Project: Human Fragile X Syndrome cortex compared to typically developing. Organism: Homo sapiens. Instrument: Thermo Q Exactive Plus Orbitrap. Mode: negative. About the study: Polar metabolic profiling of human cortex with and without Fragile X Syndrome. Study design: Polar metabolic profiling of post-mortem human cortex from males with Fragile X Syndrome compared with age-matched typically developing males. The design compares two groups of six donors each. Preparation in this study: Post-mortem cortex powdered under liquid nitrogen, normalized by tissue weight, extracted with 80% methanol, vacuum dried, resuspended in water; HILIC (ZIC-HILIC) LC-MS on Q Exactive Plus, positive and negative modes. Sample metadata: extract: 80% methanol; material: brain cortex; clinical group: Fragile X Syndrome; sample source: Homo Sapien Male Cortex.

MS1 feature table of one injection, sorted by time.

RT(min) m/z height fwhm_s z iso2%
3.81 189.077 4.5e4 6 - -
3.82 292.130 3.0e4 35 - -
3.84 143.107 2.2e5 6 - -
3.84 80.964 1.5e5 31 - -
3.84 171.066 1.4e5 9 - -
3.84 130.040 1.3e5 7 - -
3.84 134.035 1.1e5 9 - -
3.84 121.051 1.1e5 6 - -
3.84 159.066 9.8e4 17 - -
3.84 107.043 6.8e4 9 - -
3.84 123.055 6.7e4 17 - -
3.84 213.078 6.4e4 162 - -
3.84 144.056 6.4e4 7 - -
3.84 175.062 4.7e4 7 - -
3.84 213.089 4.0e4 7 - -
3.84 93.008 3.7e4 9 - -
3.84 355.199 3.1e4 88 - -
3.86 219.080 4.5e4 41 - -
3.89 191.082 2.5e5 38 1 -
3.89 188.111 5.5e4 38 - -
3.89 252.107 3.9e4 29 - -
3.91 114.055 3.3e5 15 - -
3.91 88.039 3.3e5 17 - -
3.91 158.045 5.2e4 36 - -
3.91 111.014 3.3e4 12 - -
3.93 251.104 2.2e5 62 - -
3.93 116.927 8.8e4 133 - -
3.93 227.140 3.6e4 29 - -
3.96 194.029 4.5e4 36 - -
3.96 207.087 3.7e4 61 - -
3.96 148.043 3.0e4 14 - -
3.98 246.008 1.7e5 16 - -
3.98 145.051 9.7e4 6 - -
3.98 133.001 6.5e4 17 - -
3.98 92.024 6.1e4 7 - -
3.98 164.115 5.4e4 175 - -
3.98 131.035 4.9e4 7 - -
3.98 136.050 4.3e4 6 - -
3.98 118.040 3.5e4 6 - -
3.98 722.688 3.0e4 6 - -
4.01 233.060 8.5e4 30 1 -
4.01 182.027 6.3e4 52 - -
4.01 151.011 5.8e4 20 - -
4.01 112.016 4.8e4 19 - -
4.01 204.066 4.3e4 25 - -
4.01 172.994 3.5e4 19 - -
4.01 253.091 4.1e4 28 - -
4.03 121.028 2.7e5 20 - -
4.03 732.032 3.2e4 6 - -
4.05 88.039 3.1e5 7 - -
4.05 311.071 4.6e4 22 - -
4.05 155.070 4.4e4 17 - -
4.10 252.088 3.2e5 33 - -
4.10 132.011 2.6e5 10 - -
4.10 238.108 7.2e4 75 - -
4.10 213.005 4.5e4 17 - -
4.13 267.146 1.2e5 42 - -
4.13 136.990 5.5e4 17 - -
4.13 709.353 5.3e4 6 - -
4.13 162.022 4.4e4 29 - -
4.13 234.077 4.2e4 23 - -
4.15 128.034 2.4e5 42 - -
4.18 151.050 8.5e4 36 - -
4.18 288.071 4.9e4 25 1 -
4.20 135.030 1.5e5 22 - -
4.20 288.157 5.6e4 54 - -
4.20 165.066 4.5e4 36 - -
4.20 266.090 3.1e4 16 - -
4.22 115.039 6.5e4 110 - -
4.22 189.131 5.0e4 158 - -
4.22 74.989 3.3e4 71 - -
4.25 250.066 9.3e4 19 1 -
4.25 278.115 5.4e4 44 - -
4.25 259.149 3.4e4 33 - -
4.25 183.077 3.1e4 22 - -
4.27 318.167 6.5e4 36 - -
4.27 610.792 6.1e4 7 2 -
4.27 225.088 4.5e4 42 - -
4.27 604.035 4.4e4 11 - -
4.27 271.045 3.2e4 19 - -
4.27 277.081 3.1e4 27 - -
4.27 709.353 3.1e4 6 - -
4.28 604.286 3.0e4 12 - -
4.30 143.107 2.3e5 6 - -
4.30 255.099 1.2e5 27 1 -
4.30 174.022 9.3e4 25 - -
4.30 207.077 7.5e4 27 - -
4.30 611.043 6.6e4 10 2 -
4.30 237.088 3.3e4 23 - -
4.32 281.099 8.3e4 35 - -
4.32 161.045 4.8e4 43 - -
4.32 603.784 3.6e4 10 - -
4.32 199.097 3.0e4 35 - -
4.32 322.077 1.7e5 46 - -
4.34 176.038 2.3e5 40 - -
4.34 107.035 2.2e5 6 - -
4.34 83.024 1.6e5 6 - -
4.34 132.056 1.4e5 6 - -
4.34 104.042 9.3e4 23 - -
4.34 120.056 8.4e4 6 - -
4.34 91.029 7.8e4 6 - -
4.34 96.044 7.4e4 33 - -
4.34 167.057 6.0e4 188 - -
4.34 200.002 5.6e4 19 - -
4.34 134.035 5.2e4 6 - -
4.34 150.066 4.9e4 7 - -
4.34 131.034 4.8e4 10 - -
4.34 148.051 4.6e4 9 - -
4.34 157.050 4.4e4 17 - -
4.34 121.051 4.3e4 4 - -
4.34 118.040 3.7e4 6 - -
4.34 86.023 3.5e4 35 - -
4.37 258.146 2.5e5 38 - -
4.37 110.974 1.0e5 7 - -
4.37 218.122 9.5e4 39 - -
4.37 111.055 5.0e4 30 - -
4.39 221.093 9.6e4 14 - -
4.39 168.049 5.2e4 181 - -
4.39 321.081 4.5e4 41 - -
4.39 190.036 4.5e4 26 - -
4.39 227.049 4.0e4 12 - -
4.39 392.069 3.2e4 32 - -
4.40 400.054 8.0e4 40 - -
4.42 87.007 1.7e5 30 - -
4.42 249.091 4.7e4 27 - -
4.42 143.045 3.8e4 35 - -
4.42 436.230 3.3e4 20 - -
4.44 143.107 2.3e5 9 - -
4.44 155.045 2.2e5 29 - -
4.44 441.198 3.8e4 16 1 -
4.46 218.114 5.5e4 13 - -
4.46 191.029 3.5e4 20 - -
4.46 94.028 3.2e4 45 - -
4.49 137.035 1.6e5 25 - -
4.49 270.044 6.6e4 21 - -
4.49 91.029 5.6e4 20 - -
4.49 133.015 4.4e4 19 - -
4.49 121.050 4.1e4 6 - -
4.49 211.015 3.2e4 27 - -
4.51 128.034 3.1e5 24 - -
4.51 130.050 2.9e5 12 - -
4.51 218.094 5.8e4 32 - -
4.51 134.007 4.8e4 16 - -
4.51 210.088 3.1e4 46 - -
4.54 113.054 2.1e5 12 - -
4.54 262.067 4.5e4 29 - -
4.54 160.006 3.8e4 24 - -
4.54 236.093 3.6e4 31 - -
4.54 488.189 3.5e4 19 1 -
4.56 220.107 8.9e4 29 - -
4.56 148.043 5.7e4 62 - -
4.56 112.039 5.0e4 19 - -
4.56 118.050 3.7e4 26 - -
4.58 130.050 3.4e5 4 - -
4.58 240.085 1.2e5 36 - -
4.61 121.028 2.9e5 9 - -
4.61 143.107 2.6e5 13 - -
4.61 146.081 1.7e5 36 - -
4.61 195.033 1.1e5 20 - -
4.61 218.112 5.4e4 17 - -
4.61 219.101 3.7e4 32 - -
4.61 148.051 3.4e4 6 - -
4.61 110.035 3.2e4 29 - -
4.63 251.079 5.3e4 23 1 -
4.63 112.970 4.2e4 16 - -
4.66 155.001 2.4e5 19 - -
4.66 445.200 6.0e4 29 1 -
4.66 133.049 5.8e4 26 - -
4.66 244.100 4.5e4 23 - -
4.66 437.214 2.7e5 27 1 4
4.68 146.045 1.9e5 13 - -
4.68 163.060 7.7e4 68 - -
4.68 355.046 4.9e4 14 1 -
4.68 164.057 3.4e4 22 - -
4.68 99.007 3.0e4 37 - -
4.70 113.047 8.1e4 26 - -
4.70 100.984 3.3e4 59 - -
4.73 113.054 2.9e5 9 - -
4.73 82.953 1.6e5 6 - -
4.73 144.066 1.5e5 37 - -
4.73 164.063 4.6e4 17 - -
4.73 83.035 4.3e4 16 - -
4.73 82.040 3.3e4 16 - -
4.75 142.050 2.1e5 33 - -
4.75 470.159 6.0e4 13 1 -
4.75 175.072 5.6e4 17 - -
4.75 112.046 4.7e4 12 - -
4.75 112.047 3.4e4 10 - -
4.75 90.970 3.3e4 35 - -
4.78 463.177 1.1e5 13 1 -
4.80 115.075 2.0e5 6 - -
4.80 148.006 1.8e5 23 - -
4.80 305.037 6.0e4 16 1 -
4.80 461.189 5.1e4 22 1 -
4.80 169.061 4.2e4 24 - -
4.80 100.039 3.7e4 30 - -
4.80 169.084 3.1e4 24 - -
4.82 190.017 2.1e5 24 - -
4.82 110.024 9.8e4 20 - -
4.82 191.075 8.0e4 26 - -
